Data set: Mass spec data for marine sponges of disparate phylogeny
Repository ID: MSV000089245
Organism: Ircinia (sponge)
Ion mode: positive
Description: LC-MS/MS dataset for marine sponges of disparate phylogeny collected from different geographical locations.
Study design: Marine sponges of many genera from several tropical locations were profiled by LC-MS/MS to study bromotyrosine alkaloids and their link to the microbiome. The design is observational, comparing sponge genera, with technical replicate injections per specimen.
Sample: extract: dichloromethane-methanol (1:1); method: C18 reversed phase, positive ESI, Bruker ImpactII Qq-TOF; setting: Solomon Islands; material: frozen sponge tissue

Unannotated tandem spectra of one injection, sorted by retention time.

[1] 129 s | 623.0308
- +++ above 33% of base peak: 393.9713 477.9899 540.0063 623.0321
- ++ 8-33%: 289.9440 331.9542 351.9605 413.9768 415.9728 455.9874 475.9928 541.0110 558.0177

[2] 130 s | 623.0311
- +++ above 33% of base peak: 393.9708 475.9936 477.9882 540.0065 623.0326
- ++ 8-33%: 125.9914 269.9357 289.9428 331.9552 351.9598 353.9572 413.9754 415.9731 455.9882 541.0092 558.0189

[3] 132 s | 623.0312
- +++ above 33% of base peak: 393.9700 477.9896 540.0061 558.0178 623.0321
- ++ 8-33%: 289.9425 290.9265 331.9543 351.9605 413.9771 415.9725 455.9871 475.9945 541.0098

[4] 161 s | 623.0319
- +++ above 33% of base peak: 393.9705 475.9933 477.9890 540.0065 558.0171 623.0323
- ++ 8-33%: 289.9432 290.9264 331.9543 351.9603 413.9764 415.9732 455.9878 541.0094

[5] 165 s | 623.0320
- +++ above 33% of base peak: 477.9893 540.0062 558.0178 623.0319
- ++ 8-33%: 125.9907 269.9371 289.9421 331.9547 351.9607 353.9571 393.9704 413.9767 415.9742 455.9880 457.9826 475.9945 541.0103

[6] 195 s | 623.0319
- +++ above 33% of base peak: 477.9898 540.0070 623.0311
- ++ 8-33%: 125.9914 289.9415 331.9545 393.9699 413.9779 415.9730 455.9869 475.9940 558.0172

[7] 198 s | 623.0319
- +++ above 33% of base peak: 393.9707 477.9895 540.0065 623.0325
- ++ 8-33%: 291.9394 331.9530 351.9607 413.9761 415.9723 455.9883 475.9941 558.0177

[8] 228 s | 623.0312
- +++ above 33% of base peak: 393.9708 477.9884 540.0068 623.0331
- ++ 8-33%: 331.9536 351.9606 413.9761 415.9723 455.9891 475.9945 558.0168

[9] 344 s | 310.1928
- +++ above 33% of base peak: 310.1929
- ++ 8-33%: 166.1224
- + below 8%: 91.0542 110.0964 119.0854

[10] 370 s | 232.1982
- +++ above 33% of base peak: 223.1925 232.1982
- ++ 8-33%: 209.1960
- + below 8%: 96.0804 194.1913 195.1809 196.1689 208.2078 210.1851 224.1974 230.1913

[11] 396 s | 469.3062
- +++ above 33% of base peak: 469.3062
- ++ 8-33%: 303.2073
- + below 8%: 134.0951 152.1067

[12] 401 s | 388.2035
- +++ above 33% of base peak: 388.2037
- + below 8%: 91.0539 105.0699 119.0854 131.0857 133.1009 143.0850 145.1018 157.1017 183.1166 185.1318 386.1888 386.2680

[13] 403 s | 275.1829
- +++ above 33% of base peak: 266.1778 275.1833
- + below 8%: 195.0914 232.0993 267.1812

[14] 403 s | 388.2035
- +++ above 33% of base peak: 388.2039
- ++ 8-33%: 386.2683
- + below 8%: 91.0542 119.0850 131.0852 143.0851 185.1315

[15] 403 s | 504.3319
- +++ above 33% of base peak: 110.0965 504.3322
- + below 8%: 111.0998 486.3236

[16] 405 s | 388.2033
- +++ above 33% of base peak: 388.2037
- ++ 8-33%: 386.2702
- + below 8%: 91.0539 119.0847 133.1008

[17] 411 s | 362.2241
- +++ above 33% of base peak: 362.2248
- ++ 8-33%: 146.0960 200.1432 214.1590 215.1668 360.3087
- + below 8%: 228.1748

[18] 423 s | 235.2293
- +++ above 33% of base peak: 235.2294
- ++ 8-33%: 165.0547 195.0654
- + below 8%: 154.0864 192.1385

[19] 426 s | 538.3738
- +++ above 33% of base peak: 538.3739
- ++ 8-33%: 86.0963 520.3633
- + below 8%: 129.1024 521.3671

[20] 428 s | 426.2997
- +++ above 33% of base peak: 426.3008
- ++ 8-33%: 292.2270
- + below 8%: 293.2310 320.2222 408.2897

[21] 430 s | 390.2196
- +++ above 33% of base peak: 390.2193
- + below 8%: 388.2041

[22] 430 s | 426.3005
- +++ above 33% of base peak: 426.3003
- ++ 8-33%: 292.2272
- + below 8%: 320.2204

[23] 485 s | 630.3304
- +++ above 33% of base peak: 204.0866
- ++ 8-33%: 126.0550 138.0549 144.0657 168.0658 186.0760 205.0892 336.1293 498.1811
- + below 8%: 427.3568

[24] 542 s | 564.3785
- +++ above 33% of base peak: 162.0550 170.0924 304.0930
- ++ 8-33%: 124.0866 163.0585 203.0820 463.3317 519.3234
- + below 8%: 81.0700 305.0971 360.1558

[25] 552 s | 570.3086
- +++ above 33% of base peak: 127.0325 154.0193 172.0299 173.0377 184.0735 570.3068
- ++ 8-33%: 81.0703 128.0402 141.0657 161.0595 171.0226 174.0397 567.4649 568.3388

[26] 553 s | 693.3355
- +++ above 33% of base peak: 693.3345
- ++ 8-33%: 282.0588 433.0840
- + below 8%: 434.0885 445.0846

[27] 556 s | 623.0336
- +++ above 33% of base peak: 124.0869 305.1245 540.0063 577.3745 621.3658 623.0314
- ++ 8-33%: 96.0679 97.0761 123.0791 306.1259 477.9892 539.3727 558.0151 578.3795

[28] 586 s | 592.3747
- +++ above 33% of base peak: 592.3743
- ++ 8-33%: 288.1347 332.1244
- + below 8%: 300.1329 344.1235 387.1783 548.3846

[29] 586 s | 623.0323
- +++ above 33% of base peak: 540.0059 623.0323
- ++ 8-33%: 212.1037 244.0743 477.9901 558.0164

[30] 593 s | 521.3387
- +++ above 33% of base peak: 184.0734 521.3374
- ++ 8-33%: 204.0888 262.0941
- + below 8%: 206.0678 229.0970 261.0870 273.0888 287.1034 288.1103 301.1191 315.1349 329.1487

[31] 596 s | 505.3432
- +++ above 33% of base peak: 505.3422
- ++ 8-33%: 188.0942 285.1237 299.1390
- + below 8%: 104.1070 184.0738 187.0865 189.0969 200.0951 201.0653 213.1019 227.1181 241.1329 246.1003 255.1494 257.0925 259.1078 271.1082 272.1157 300.1451 313.1552 489.3112

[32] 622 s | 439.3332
- +++ above 33% of base peak: 162.0549 179.0816 439.3329
- ++ 8-33%: 163.0587
- + below 8%: 180.0857 191.0811

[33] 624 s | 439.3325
- +++ above 33% of base peak: 162.0548 179.0812 439.3326
- ++ 8-33%: 163.0591
- + below 8%: 180.0866 191.0820

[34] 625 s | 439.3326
- +++ above 33% of base peak: 162.0546 179.0812 439.3327
- ++ 8-33%: 163.0595
- + below 8%: 180.0856 191.0813

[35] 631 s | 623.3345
- +++ above 33% of base peak: 127.0323 139.0324 156.0589 161.0596 184.0301 212.1030 244.0752 623.3348
- ++ 8-33%: 198.0697 200.0489 202.0644 243.0669 393.9707 455.9879 475.9935 477.9889 540.0060
- + below 8%: 81.0697 162.0630 182.0378 185.0338 245.0770 331.9530 364.0948 413.9777 415.9719 418.1416 558.0174

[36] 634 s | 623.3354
- +++ above 33% of base peak: 127.0321 161.0594 184.0303 212.1030 244.0750 623.3341
- ++ 8-33%: 81.0700 139.0323 154.0428 156.0586 162.0626 198.0690 200.0486 202.0643 243.0665 393.9707 418.1430 455.9871 477.9892 540.0054 558.0157
- + below 8%: 128.0354 245.0775 351.9597 364.0964 413.9770 415.9722 475.9928

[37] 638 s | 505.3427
- +++ above 33% of base peak: 505.3429
- ++ 8-33%: 188.0945 246.0997 272.1155 285.1233
- + below 8%: 104.1063 184.0734 187.0862 189.0983 200.0950 201.1009 202.1104 213.1019 227.1185 228.1246 241.1332 247.1031 255.1489 257.0921 259.1081 271.1082 273.1189 286.1259 299.1389 300.1465 301.1510 313.1544 381.2152

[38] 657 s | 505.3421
- +++ above 33% of base peak: 505.3424
- ++ 8-33%: 188.0942 246.0997 257.0922 271.1076 285.1233
- + below 8%: 187.0865 189.0975 200.0944 201.1016 202.1095 213.1021 227.1179 228.1243 241.1336 245.0923 247.1029 255.1491 258.0966 259.1078 272.1146 283.1443 286.1273 299.1390 300.1462 301.1502 313.1548 381.2177

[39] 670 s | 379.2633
- +++ above 33% of base peak: 122.0598
- ++ 8-33%: 81.0696 123.0438 162.0909
- + below 8%: 95.0854 109.1009 189.1639

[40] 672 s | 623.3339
- +++ above 33% of base peak: 127.0319 156.0588 161.0595 184.0301 212.1023 244.0741 540.0064 623.3347
- ++ 8-33%: 139.0322 198.0694 243.0669 393.9702 415.9729 455.9857 475.9921 477.9901 558.0195

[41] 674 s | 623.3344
- +++ above 33% of base peak: 127.0324 139.0323 156.0582 161.0593 184.0299 212.1026 244.0746 540.0052 623.3346
- ++ 8-33%: 81.0700 198.0703 202.0651 243.0673 393.9694 415.9736 455.9882 475.9923 477.9905 558.0167

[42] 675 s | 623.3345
- +++ above 33% of base peak: 127.0322 156.0584 161.0593 184.0298 212.1032 244.0750 540.0051 623.3343
- ++ 8-33%: 81.0702 139.0323 198.0689 202.0645 393.9709 413.9766 415.9730 455.9873 475.9933 477.9873 558.0175

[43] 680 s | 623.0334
- +++ above 33% of base peak: 540.0065 623.0327
- ++ 8-33%: 127.0319 161.0596 184.0303 212.1024 243.0674 244.0744 477.9888

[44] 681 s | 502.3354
- +++ above 33% of base peak: 188.0942 246.0994 257.0922 271.1068 283.1439 285.1232 299.1387 300.1469
- ++ 8-33%: 105.0365 230.0845 241.1331 245.0927 255.1485 259.1073 272.1152 313.1541

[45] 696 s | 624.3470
- +++ above 33% of base peak: 622.0292 624.3466
- ++ 8-33%: 127.0320 184.0299 212.1022 244.0749 364.0959 540.0057
- + below 8%: 139.0319 156.0579 393.9696 477.9895 622.3318

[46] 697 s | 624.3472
- +++ above 33% of base peak: 622.0289 624.3465
- ++ 8-33%: 127.0320 156.0582 184.0302 212.1030 244.0744 364.0954 540.0070
- + below 8%: 139.0322 202.0639 243.0670 477.9892 558.0158 622.3313

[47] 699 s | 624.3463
- +++ above 33% of base peak: 622.0291 624.3464
- ++ 8-33%: 127.0319 212.1028 364.0962 540.0049
- + below 8%: 139.0322 156.0581 184.0308 202.0643 244.0744 477.9895 622.3307

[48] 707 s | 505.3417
- +++ above 33% of base peak: 505.3427
- ++ 8-33%: 246.0994 257.0920 271.1072 283.1439 285.1230 300.1464
- + below 8%: 188.0939 241.1333 244.0602 245.0680 245.0918 247.1028 256.0600 258.0950 259.1068 270.0756 272.1118 282.1121 284.0908 284.1478 286.1265 298.1074 299.1154 299.1393 301.1497 313.1551

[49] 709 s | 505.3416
- +++ above 33% of base peak: 505.3421
- ++ 8-33%: 246.0995 257.0918 271.1073 283.1440 285.1232 300.1460
- + below 8%: 241.1329 244.0604 245.0673 245.0914 247.1029 256.0598 258.0945 259.1064 260.1139 270.0753 272.1116 282.1121 284.0911 284.1473 286.1261 299.1162 299.1379 301.1494 313.1552 314.1588 381.2182

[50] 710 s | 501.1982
- +++ above 33% of base peak: 246.0996 257.0919 271.1076 283.1440 285.1232 300.1465
- ++ 8-33%: 245.0690 245.0913 256.0602 258.0945 259.1077 270.0759 272.1111 282.1115 284.1472 299.1378 313.1545 421.2415 501.1976
- + below 8%: 241.1330 244.0596 247.1044 284.0927 301.1497

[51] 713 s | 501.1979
- +++ above 33% of base peak: 246.0997 257.0918 271.1077 283.1440 285.1232 300.1465
- ++ 8-33%: 245.0923 259.1079 272.1117 284.1467 299.1390 301.1508 313.1553
- + below 8%: 241.1335 247.1034 258.0954 286.1273 381.2171 421.2432 501.1999
